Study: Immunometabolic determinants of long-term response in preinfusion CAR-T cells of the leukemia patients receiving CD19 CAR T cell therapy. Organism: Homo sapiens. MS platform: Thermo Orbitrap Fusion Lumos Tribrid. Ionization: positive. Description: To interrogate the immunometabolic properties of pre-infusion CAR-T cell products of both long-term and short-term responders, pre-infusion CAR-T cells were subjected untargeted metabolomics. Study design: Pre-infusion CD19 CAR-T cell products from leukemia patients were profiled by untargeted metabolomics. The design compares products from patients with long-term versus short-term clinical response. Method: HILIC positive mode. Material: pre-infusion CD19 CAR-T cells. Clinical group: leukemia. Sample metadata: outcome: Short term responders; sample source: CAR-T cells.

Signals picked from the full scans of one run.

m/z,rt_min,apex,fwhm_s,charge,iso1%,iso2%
481.1212,6.09,1.9e5,7,-,-,-
200.0231,6.09,1.8e5,14,-,-,-
457.0768,6.09,1.8e5,10,-,-,-
285.0260,6.09,1.6e5,8,-,-,-
350.9713,6.09,1.5e5,5,-,-,-
169.1669,6.09,1.4e5,9,-,-,-
178.2837,6.09,1.4e5,13,-,-,-
158.1176,6.09,1.4e5,7,-,-,-
431.1405,6.09,1.3e5,4,-,-,-
231.0841,6.09,1.1e5,8,-,-,-
296.0314,6.09,1.1e5,8,-,-,-
454.1614,6.09,8.9e4,15,-,-,-
121.0902,6.10,3.8e5,9,-,-,-
86.0963,6.10,3.7e5,6,-,-,-
80.1309,6.10,2.4e5,15,-,-,-
139.0500,6.11,4.7e5,2,-,-,-
351.0154,6.11,2.3e5,10,-,-,-
306.0813,6.11,1.9e5,10,-,-,-
475.1041,6.11,1.1e5,8,-,-,-
137.0709,6.11,9.9e4,35,-,-,-
105.0658,6.12,5.9e5,9,-,-,-
176.1394,6.12,3.3e5,8,-,-,-
139.9878,6.12,2.7e5,10,-,-,-
158.0125,6.12,2.5e5,19,-,-,-
333.0794,6.12,2.4e5,19,-,-,-
293.0568,6.12,2.1e5,10,-,-,-
528.1989,6.12,1.6e5,9,-,-,-
332.0954,6.12,1.0e5,19,-,-,-
159.9699,6.12,1.0e5,15,-,-,-
202.0884,6.12,9.9e4,5,-,-,-
140.0018,6.13,9.2e5,17,-,-,-
181.0285,6.13,7.1e5,17,-,-,-
104.9922,6.13,4.0e5,5,-,-,-
200.9967,6.13,4.0e5,16,-,-,-
157.9746,6.13,1.8e5,15,-,-,-
537.8792,6.13,1.5e5,11,-,-,-
326.9709,6.13,1.1e5,15,-,-,-
154.0443,6.13,1.1e5,49,-,-,-
199.0012,6.14,9.8e5,15,-,-,-
131.1178,6.14,8.4e5,13,1,8,-
87.0552,6.14,5.1e5,17,1,9,-
176.0918,6.14,3.4e5,10,-,-,-
139.0501,6.15,6.3e5,8,-,-,-
162.9070,6.15,2.9e5,26,-,-,-
168.1597,6.15,1.1e5,11,-,-,-
189.0305,6.16,6.1e5,6,-,-,-
211.0124,6.16,4.8e5,7,-,-,-
180.9785,6.16,1.4e5,13,-,-,-
122.0964,6.17,8.2e5,54,-,-,-
83.0603,6.17,7.0e5,7,1,7,-
219.1421,6.17,1.2e5,10,-,-,-
262.9815,6.17,1.1e5,9,-,-,-
86.0964,6.18,5.9e5,6,-,-,-
97.0759,6.18,5.5e5,16,-,-,-
187.1442,6.18,2.1e5,7,-,-,-
125.0709,6.18,1.5e5,28,-,-,-
229.0038,6.18,1.3e5,36,-,-,-
140.1182,6.18,1.2e5,9,-,-,-
138.0661,6.18,9.3e4,10,-,-,-
189.1450,6.19,5.3e5,8,-,-,-
211.1268,6.19,1.9e5,7,-,-,-
178.2852,6.19,1.4e5,3,-,-,-
327.0083,6.19,1.2e5,125,-,-,-
98.0712,6.20,4.5e5,3,-,-,-
164.1281,6.20,1.3e5,5,-,-,-
264.1595,6.21,1.9e5,26,1,23,-
189.1347,6.21,1.6e5,4,-,-,-
142.9481,6.21,1.1e5,35,-,-,-
220.9097,6.21,9.8e4,9,-,-,-
218.1387,6.21,9.7e5,10,-,-,-
97.0759,6.21,5.1e5,2,1,7,-
107.9667,6.21,2.0e5,9,-,-,-
164.9300,6.21,1.3e5,13,-,-,-
75.0553,6.21,9.4e4,10,-,-,-
80.9478,6.22,4.2e5,21,-,-,-
244.9541,6.24,1.3e5,6,-,-,-
176.0658,6.25,2.1e5,9,-,-,-
154.1339,6.25,1.1e5,4,-,-,-
186.9954,6.26,6.8e5,6,1,9,-
268.9984,6.26,3.0e5,5,-,-,-
82.9448,6.26,1.7e5,22,-,-,-
115.0865,6.27,7.8e5,14,-,-,-
331.9412,6.27,1.3e5,3,-,-,-
271.0082,6.27,1.0e5,3,-,-,-
144.1020,6.27,9.7e4,10,-,-,-
246.9636,6.28,5.0e5,3,-,-,-
273.9825,6.28,3.8e5,3,-,-,-
328.9228,6.28,1.6e5,3,-,-,-
248.9605,6.28,1.6e5,3,-,-,-
304.9224,6.28,1.4e5,3,-,-,-
299.9983,6.28,1.1e5,3,-,-,-
204.9787,6.28,9.5e4,4,-,-,-
306.9194,6.28,9.3e4,3,-,-,-
86.0964,6.29,6.4e5,3,-,-,-
521.0359,6.29,3.0e5,3,1,16,-
412.9792,6.29,2.9e5,3,-,-,-
499.0540,6.29,2.9e5,3,-,-,-
224.9816,6.29,1.9e5,3,-,-,-
252.0006,6.29,1.8e5,3,-,-,-
439.9980,6.29,1.2e5,3,-,-,-
288.9302,6.29,1.1e5,3,-,-,-
349.0124,6.29,1.0e5,3,-,-,-
182.9969,6.30,1.5e5,4,-,-,-
370.9941,6.30,1.1e5,3,-,-,-
111.0164,6.30,1.0e5,20,-,-,-
139.1229,6.30,9.5e4,26,-,-,-
88.0505,6.30,4.2e5,4,-,-,-
230.9165,6.30,1.5e5,31,-,-,-
166.0166,6.30,1.4e5,4,-,-,-
472.9340,6.30,1.1e5,4,-,-,-
507.0983,6.30,8.9e4,3,-,-,-
131.1178,6.31,7.8e5,3,-,-,-
125.1073,6.31,3.6e5,33,-,-,-
529.0802,6.31,1.9e5,4,-,-,-
324.1838,6.31,1.9e5,41,-,-,-
551.0622,6.31,1.8e5,7,-,-,-
223.1079,6.31,1.1e5,13,-,-,-
318.9565,6.31,9.3e4,6,-,-,-
86.0964,6.32,9.9e5,5,1,6,-
80.0494,6.32,1.8e5,47,-,-,-
278.9868,6.32,1.6e5,8,-,-,-
255.0079,6.32,1.4e5,6,-,-,-
158.1539,6.32,1.4e5,42,-,-,-
251.9697,6.32,1.2e5,6,-,-,-
213.0231,6.32,1.2e5,5,-,-,-
97.0647,6.32,1.1e5,23,-,-,-
266.1728,6.32,1.0e5,12,-,-,-
130.1590,6.33,1.0e6,20,-,-,-
385.0467,6.33,9.4e5,7,-,-,-
430.1617,6.33,6.7e5,8,1,20,-
276.9898,6.33,5.3e5,8,-,-,-
81.0446,6.33,3.1e5,56,-,-,-
363.0898,6.33,2.0e5,10,-,-,-
443.0054,6.33,1.7e5,8,-,-,-
457.1614,6.33,1.7e5,7,-,-,-
316.0825,6.33,1.6e5,12,-,-,-
330.0981,6.33,1.5e5,8,-,-,-
501.1986,6.33,1.5e5,6,-,-,-
187.2251,6.33,1.3e5,18,-,-,-
305.0846,6.33,1.1e5,12,-,-,-
315.0873,6.33,1.1e5,6,-,-,-
253.1183,6.33,9.9e4,5,-,-,-
205.0682,6.34,8.7e5,6,1,8,-
393.0912,6.34,8.7e5,5,-,-,-
415.0732,6.34,7.7e5,5,-,-,-
152.0706,6.34,3.3e5,12,-,-,-
429.0678,6.34,2.5e5,5,-,-,-
304.0090,6.34,1.8e5,10,-,-,-
473.0313,6.34,1.7e5,6,-,-,-
348.1240,6.34,1.5e5,4,-,-,-
589.1328,6.34,1.2e5,4,-,-,-
331.0243,6.34,1.0e5,4,-,-,-
437.0870,6.34,9.3e4,5,-,-,-
224.0949,6.34,9.3e4,5,-,-,-
414.0701,6.34,9.2e4,4,-,-,-
100.0869,6.35,6.9e5,4,-,-,-
196.0459,6.35,3.6e5,4,-,-,-
386.1242,6.35,3.6e5,9,1,17,-
288.0875,6.35,3.1e5,11,-,-,-
145.0972,6.35,2.4e5,53,-,-,-
347.9729,6.35,2.0e5,9,-,-,-
310.1682,6.35,1.3e5,40,-,-,-
233.1498,6.35,9.8e4,6,-,-,-
274.2741,6.35,9.2e4,30,-,-,-
140.0681,6.36,9.4e5,10,1,5,-
144.0478,6.36,5.7e5,4,-,-,-
186.1602,6.36,3.5e5,4,-,-,-
220.1809,6.36,1.7e5,4,-,-,-
370.1059,6.36,1.4e5,4,-,-,-
145.1084,6.36,9.9e4,7,-,-,-
170.0811,6.37,9.5e5,11,1,9,-
428.0976,6.37,7.4e5,6,1,8,-
83.0603,6.37,6.8e5,4,-,-,-
106.0862,6.37,5.9e5,9,-,-,-
140.1182,6.37,5.6e5,3,-,-,-
384.1337,6.37,4.8e5,5,-,-,-
210.0737,6.37,4.6e5,5,-,-,-
133.9824,6.37,2.8e5,12,-,-,-
559.1063,6.37,2.1e5,6,-,-,-
414.1348,6.37,1.9e5,7,-,-,-
486.0561,6.37,1.8e5,6,-,-,-
581.0883,6.37,1.5e5,6,-,-,-
282.0268,6.37,1.5e5,7,-,-,-
379.1283,6.37,1.4e5,4,-,-,-
594.1131,6.37,1.2e5,6,-,-,-
218.0278,6.37,1.0e5,7,-,-,-
406.1157,6.38,7.9e5,6,1,8,-
110.0600,6.38,1.8e5,34,-,-,-
354.1074,6.38,1.2e5,5,-,-,-
329.1571,6.38,1.2e5,12,-,-,-
100.0869,6.38,7.3e5,8,-,-,-
112.0617,6.38,2.9e5,7,-,-,-
268.0324,6.38,2.3e5,10,-,-,-
176.0658,6.38,2.1e5,4,-,-,-
292.0115,6.38,1.5e5,8,-,-,-
349.9700,6.38,1.2e5,8,-,-,-
131.1623,6.38,1.2e5,27,-,-,-
398.0712,6.39,4.9e5,7,1,16,-
98.0712,6.39,2.9e5,5,-,-,-
376.0892,6.39,2.6e5,6,1,16,-
